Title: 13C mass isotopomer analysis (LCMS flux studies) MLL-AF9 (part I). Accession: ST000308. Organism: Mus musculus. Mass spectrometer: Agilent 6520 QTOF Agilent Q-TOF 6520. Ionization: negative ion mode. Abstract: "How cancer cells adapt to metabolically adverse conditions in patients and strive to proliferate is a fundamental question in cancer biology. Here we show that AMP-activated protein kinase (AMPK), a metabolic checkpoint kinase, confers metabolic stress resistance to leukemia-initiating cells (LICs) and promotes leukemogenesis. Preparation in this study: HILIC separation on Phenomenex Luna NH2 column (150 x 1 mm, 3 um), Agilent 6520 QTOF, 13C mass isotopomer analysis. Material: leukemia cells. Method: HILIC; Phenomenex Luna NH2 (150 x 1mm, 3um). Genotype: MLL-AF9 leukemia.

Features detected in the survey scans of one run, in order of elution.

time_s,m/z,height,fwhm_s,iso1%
606,210.930,2.0e3,23,-
606,674.485,1.9e3,42,-
606,199.071,1.5e3,44,-
606,316.060,1.4e3,7,-
607,330.126,2.4e3,31,-
607,333.102,1.4e3,18,-
608,215.052,5.7e3,19,24
608,140.011,4.6e3,19,-
608,577.497,2.6e3,106,31
608,822.594,1.4e3,11,-
609,175.047,4.8e3,9,-
609,152.996,1.5e3,15,-
609,390.129,1.5e3,63,-
609,580.084,1.5e3,48,-
609,317.096,1.5e3,7,-
609,334.055,1.4e3,4,-
609,660.538,1.2e3,22,-
610,155.009,3.1e3,9,-
610,281.113,2.1e3,37,-
610,368.245,1.9e3,80,-
611,272.006,4.6e3,17,-
611,776.409,1.5e3,11,-
611,174.065,1.4e3,15,-
611,515.270,1.3e3,9,-
612,332.063,4.2e3,32,-
612,256.077,3.8e3,7,-
612,699.496,1.4e3,35,-
612,445.222,1.2e3,12,-
613,330.080,2.0e3,8,-
613,389.122,1.9e3,46,-
613,463.207,1.4e3,11,-
614,331.107,2.8e3,60,-
614,741.526,2.0e3,108,-
614,770.536,1.4e3,123,61
614,304.065,1.3e3,38,-
615,175.051,5.0e3,11,-
615,345.090,4.5e3,57,-
615,423.094,2.1e3,86,-
615,748.522,2.0e3,144,-
615,463.201,1.7e3,50,-
616,198.953,1.5e3,22,-
616,276.049,1.4e3,52,-
617,776.903,1.5e3,23,-
618,388.132,2.8e3,62,-
618,317.093,1.7e3,36,-
618,332.915,1.6e3,15,-
619,329.093,2.6e3,49,-
619,334.056,1.6e3,22,-
620,762.558,3.2e3,108,-
620,821.577,1.6e3,8,-
620,263.068,1.5e3,28,-
620,599.240,1.3e3,32,-
621,383.113,5.9e3,20,23
621,195.029,1.3e3,18,-
622,185.058,1.7e3,10,-
622,238.007,1.7e3,34,-
622,288.067,1.7e3,51,-
622,237.086,1.5e3,17,-
623,768.535,2.8e3,89,-
623,238.005,1.3e3,11,-
624,723.513,3.9e3,85,-
625,306.073,1.7e3,53,-
625,763.562,1.6e3,20,-
625,233.921,1.5e3,18,-
625,289.066,1.3e3,16,-
626,239.003,6.0e3,49,-
626,267.099,2.5e3,13,-
626,836.630,1.5e3,14,-
626,431.174,1.3e3,59,-
627,267.096,2.5e3,16,-
627,208.028,1.8e3,53,-
627,195.033,1.5e3,25,-
627,177.033,1.4e3,16,-
629,316.980,3.5e3,42,-
630,256.088,3.4e3,13,-
630,347.089,2.0e3,70,-
630,871.685,1.8e3,144,-
630,248.048,1.5e3,6,-
631,332.914,1.9e3,8,-
631,389.122,1.4e3,14,-
632,864.571,1.7e3,55,-
632,580.077,1.5e3,17,-
633,396.140,4.4e3,27,-
633,321.128,2.0e3,28,-
633,285.100,1.9e3,11,-
634,136.032,2.6e3,54,-
634,330.078,2.1e3,8,-
634,159.844,1.8e3,31,-
635,198.951,2.0e3,20,-
635,820.615,1.5e3,14,-
635,333.104,1.3e3,15,-
636,432.118,2.5e3,8,-
636,205.081,1.8e3,19,-
637,267.097,2.6e3,22,-
637,397.146,1.2e3,23,-
638,288.908,2.2e3,25,-
638,426.158,1.4e3,18,-
638,466.145,1.2e3,5,-
639,761.517,5.6e3,57,-
639,432.121,2.3e3,11,-
639,634.247,1.3e3,72,-
640,796.542,2.3e3,75,-
640,161.841,1.6e3,35,-
640,374.123,1.5e3,12,-
640,316.061,1.5e3,43,-
641,722.511,5.9e3,237,-
642,374.118,1.9e3,11,-
642,311.910,1.4e3,34,-
643,336.897,3.2e3,29,24
643,356.993,1.6e3,20,-
643,797.547,1.2e3,41,-
644,515.150,2.0e3,24,-
644,248.043,1.7e3,92,-
644,772.505,1.5e3,27,-
645,286.911,5.2e3,43,-
645,236.076,2.5e3,15,-
646,289.062,1.3e3,22,-
647,210.931,4.2e3,47,-
647,288.909,2.7e3,18,-
647,233.923,2.5e3,39,-
648,261.055,1.9e3,38,-
649,307.113,3.5e3,28,-
649,776.905,2.4e3,37,35
650,330.082,1.5e3,24,-
651,775.903,3.0e3,28,80
651,757.915,1.8e3,26,43
651,868.497,1.3e3,19,-
652,292.889,1.4e3,24,-
654,758.420,1.7e3,23,47
654,777.404,1.6e3,25,-
656,207.069,1.7e3,5,-
656,868.486,1.3e3,55,-
656,878.947,1.3e3,53,59
657,142.021,1.6e3,16,-
657,579.078,1.2e3,126,-
659,332.916,3.0e3,28,-
659,877.944,2.1e3,52,98
659,780.533,1.6e3,37,-
661,142.020,2.3e3,42,-
662,877.445,2.2e3,56,-
662,207.068,1.9e3,90,-
662,195.045,1.6e3,6,-
664,330.751,1.3e3,11,-
666,198.954,2.1e3,68,-
666,271.099,1.3e3,60,-
666,386.714,1.3e3,26,-
668,210.841,2.9e3,44,-
668,305.020,1.7e3,11,-
668,828.608,1.4e3,41,-
670,562.587,2.1e3,31,-
670,324.761,1.9e3,34,-
670,446.670,1.8e3,37,-
670,303.000,1.4e3,21,-
671,116.972,5.6e3,44,-
671,442.675,2.6e3,39,-
671,504.628,2.1e3,33,-
671,500.634,2.0e3,40,-
671,391.290,1.3e3,30,-
672,796.517,1.8e3,10,-
672,246.047,1.6e3,24,-
672,384.716,1.5e3,19,-
673,326.758,3.3e3,42,-
673,444.672,2.8e3,34,-
673,328.755,2.8e3,41,-
673,502.631,2.2e3,39,-
673,154.879,1.9e3,45,-
673,305.025,1.6e3,11,-
674,150.885,4.6e3,50,-
674,272.794,2.8e3,45,-
674,560.590,1.9e3,35,-
674,223.021,1.8e3,41,-
674,212.838,1.5e3,41,-
675,152.882,4.5e3,47,-
675,465.153,2.0e3,16,-
676,558.593,1.5e3,29,-
677,94.925,4.8e3,50,-
677,118.969,2.1e3,41,-
677,305.021,2.0e3,19,-
678,208.844,2.2e3,44,-
678,465.149,1.7e3,10,-
679,904.270,1.6e3,16,-
679,819.591,1.4e3,76,-
679,836.533,1.4e3,49,-
681,345.088,1.9e3,20,-
683,792.570,1.4e3,157,-
684,334.125,4.4e3,12,-
685,577.499,1.2e3,24,-
687,501.098,1.5e3,90,-
695,198.953,2.1e3,85,-
696,274.048,1.6e3,7,-
697,958.970,1.3e3,33,42
700,219.843,1.4e3,18,-
701,210.930,3.2e3,20,-
701,331.098,1.4e3,30,-
702,191.066,4.5e3,8,16
702,303.001,4.2e3,9,-
702,210.995,1.5e3,9,-
702,152.993,1.4e3,10,-
702,305.008,1.3e3,9,-
702,349.019,1.3e3,7,-
702,330.082,1.2e3,17,-
703,171.005,2.6e3,5,-
704,234.922,2.8e3,88,-
704,232.092,1.7e3,9,-
704,210.998,1.6e3,6,-
704,233.076,1.5e3,8,-
706,192.957,2.8e3,133,-
706,218.077,1.3e3,8,-
707,179.055,3.6e3,9,-
707,298.027,2.5e3,10,-
707,310.901,1.6e3,68,-
707,364.888,1.5e3,48,-
707,331.103,1.5e3,10,-
707,235.181,1.4e3,4,-
707,871.689,1.3e3,83,-
708,292.890,2.2e3,62,-
708,177.036,2.0e3,12,-
708,849.646,1.5e3,57,-
709,376.999,2.2e3,11,30
709,283.263,2.1e3,155,23
709,219.062,1.7e3,8,-
709,433.190,1.5e3,7,-
710,331.918,2.3e3,140,-
711,550.644,2.2e3,15,-
711,551.643,2.2e3,17,29
712,669.456,4.3e3,14,43
712,1066.325,2.8e3,18,54
713,819.593,1.9e3,94,-
714,391.287,1.3e3,94,-
716,329.091,1.4e3,30,-
717,655.441,2.4e3,13,-
717,327.031,1.9e3,13,-
718,332.915,3.6e3,113,-
719,412.072,2.1e3,7,-
719,739.511,1.5e3,57,-
719,170.045,1.3e3,10,-
720,260.918,3.2e3,128,-
722,171.137,1.4e3,54,-
723,852.505,1.3e3,109,-
724,196.053,2.7e3,8,23
724,331.103,1.5e3,10,-
724,422.154,1.4e3,7,-
725,328.061,3.7e3,10,-
725,641.426,1.9e3,14,44
726,329.088,1.5e3,14,-
726,797.546,1.4e3,106,-
727,134.893,2.0e3,186,-
728,818.589,3.2e3,168,-
728,780.538,1.3e3,4,-
729,259.920,5.0e3,130,-
729,627.410,2.0e3,13,-
731,329.921,2.1e3,111,-
732,507.205,1.9e3,10,-
732,196.902,1.7e3,78,-
734,233.923,3.0e3,89,-
734,765.535,1.3e3,83,-
735,257.924,5.5e3,133,-
735,276.931,3.8e3,136,-
735,465.151,1.8e3,34,-
735,337.897,1.3e3,25,-
736,288.908,3.0e3,88,-
737,452.166,4.4e3,9,29
738,613.393,2.2e3,14,33
739,249.031,5.0e3,120,-
740,261.055,1.8e3,68,-
740,248.045,1.4e3,17,-
740,673.231,1.3e3,12,-
741,324.092,4.0e3,10,-
743,391.025,2.8e3,9,24
743,151.026,2.8e3,10,-
743,311.910,2.1e3,86,-
743,282.064,1.9e3,13,-
743,209.933,1.4e3,36,-
743,769.535,1.3e3,76,-
743,445.131,1.3e3,28,-
744,271.155,1.4e3,55,-
745,795.550,3.4e3,153,-
745,243.062,2.4e3,10,-
745,469.001,2.2e3,9,-
746,356.993,1.5e3,71,-
747,599.381,1.7e3,16,38
747,330.079,1.6e3,28,-
749,146.866,5.0e3,107,-
749,342.056,1.4e3,6,-
750,89.024,1.9e3,7,-
751,113.024,3.2e3,8,-
751,274.140,2.9e3,14,17
751,306.078,2.7e3,7,-
751,136.935,2.2e3,59,-
751,133.014,1.5e3,9,-
752,345.089,3.4e3,55,-
752,274.051,3.0e3,51,19
752,585.361,2.4e3,15,38
752,820.572,1.7e3,87,49
752,337.896,1.4e3,14,-
752,156.076,1.3e3,24,-
753,209.079,3.5e3,37,-
753,231.061,2.0e3,36,-
753,131.035,1.8e3,9,-
753,399.052,1.7e3,65,-
753,470.253,1.6e3,56,-
753,347.091,1.4e3,5,-
753,326.034,1.4e3,39,-
754,327.031,2.8e3,48,-
754,529.168,2.6e3,18,31
754,329.092,2.1e3,48,-
754,638.213,1.3e3,41,-
755,529.172,1.9e3,11,41
758,796.544,3.2e3,138,-
758,69.009,2.2e3,8,-
759,174.106,4.1e3,38,-
759,96.020,3.6e3,8,-
761,347.087,1.5e3,5,-
762,465.144,1.8e3,13,-
762,330.077,1.6e3,13,-
762,571.346,1.5e3,21,-
763,144.868,5.0e3,112,-
765,338.894,1.2e3,48,-
766,331.102,2.3e3,46,-
766,337.898,1.7e3,31,-
766,231.063,1.6e3,8,-
767,214.913,2.2e3,95,-
767,557.332,1.9e3,13,42
767,201.024,1.4e3,62,-
767,261.054,1.3e3,29,-
768,207.068,1.5e3,31,-
768,380.905,1.4e3,19,-
769,211.076,1.9e3,37,-
769,335.901,1.6e3,51,-
769,347.094,1.5e3,11,-
769,330.082,1.3e3,12,-
770,161.841,2.4e3,52,-
770,148.863,1.9e3,94,-
770,557.327,1.8e3,6,44
770,954.374,1.5e3,10,46
771,210.931,5.2e3,82,-
771,159.844,2.6e3,56,-
772,128.896,1.6e3,28,-
772,173.956,1.5e3,68,-
772,174.988,1.4e3,22,-
772,195.035,1.4e3,9,-
773,162.838,2.4e3,88,-
773,174.955,1.4e3,52,-
774,388.130,2.0e3,46,-
774,399.049,1.6e3,9,37
774,347.089,1.5e3,11,-
774,317.091,1.5e3,6,-
774,389.120,1.4e3,40,-
775,637.214,2.2e3,8,-
775,849.646,1.5e3,102,-
775,522.110,1.4e3,60,-
775,515.151,1.4e3,72,-
776,797.543,1.3e3,7,-
777,495.273,1.2e3,8,-
779,331.011,2.6e3,4,-
779,480.015,1.5e3,5,-
779,213.968,1.3e3,9,-
780,303.019,6.0e3,6,-
780,191.985,4.7e3,7,-
780,309.030,4.2e3,6,-
780,211.970,4.2e3,8,-
780,154.011,3.8e3,9,-
780,207.950,2.6e3,9,-
780,436.050,2.3e3,5,-
780,617.237,2.3e3,56,-
780,891.607,1.9e3,8,52
780,458.032,1.5e3,5,-
780,229.996,1.4e3,8,-
780,347.000,1.3e3,6,-
780,259.129,1.3e3,7,-
780,174.989,1.3e3,11,-
781,71.013,5.5e3,9,-
781,289.059,1.7e3,6,-
783,317.033,5.1e3,6,-
783,323.046,4.3e3,6,-
784,974.394,1.4e3,11,-
784,508.045,1.3e3,5,-
786,221.966,3.2e3,16,-
787,244.011,2.0e3,8,-
788,522.065,2.6e3,8,-
788,905.621,1.8e3,13,63
788,188.001,1.5e3,14,-
789,228.041,1.3e3,8,-
790,359.044,4.9e3,10,12
790,227.982,2.6e3,15,-
791,225.986,5.8e3,12,-
792,390.133,1.3e3,12,-
793,465.163,1.5e3,13,-
795,507.081,1.9e3,8,-
797,617.241,1.7e3,12,-
797,863.565,1.3e3,62,-
797,924.966,1.3e3,19,49
799,174.104,1.7e3,7,-
799,271.157,1.6e3,16,-
799,211.076,1.4e3,9,-
799,401.043,1.3e3,9,-
799,640.277,1.3e3,101,-
800,520.111,3.7e3,72,-
800,635.219,3.3e3,26,-
800,574.495,3.1e3,46,41
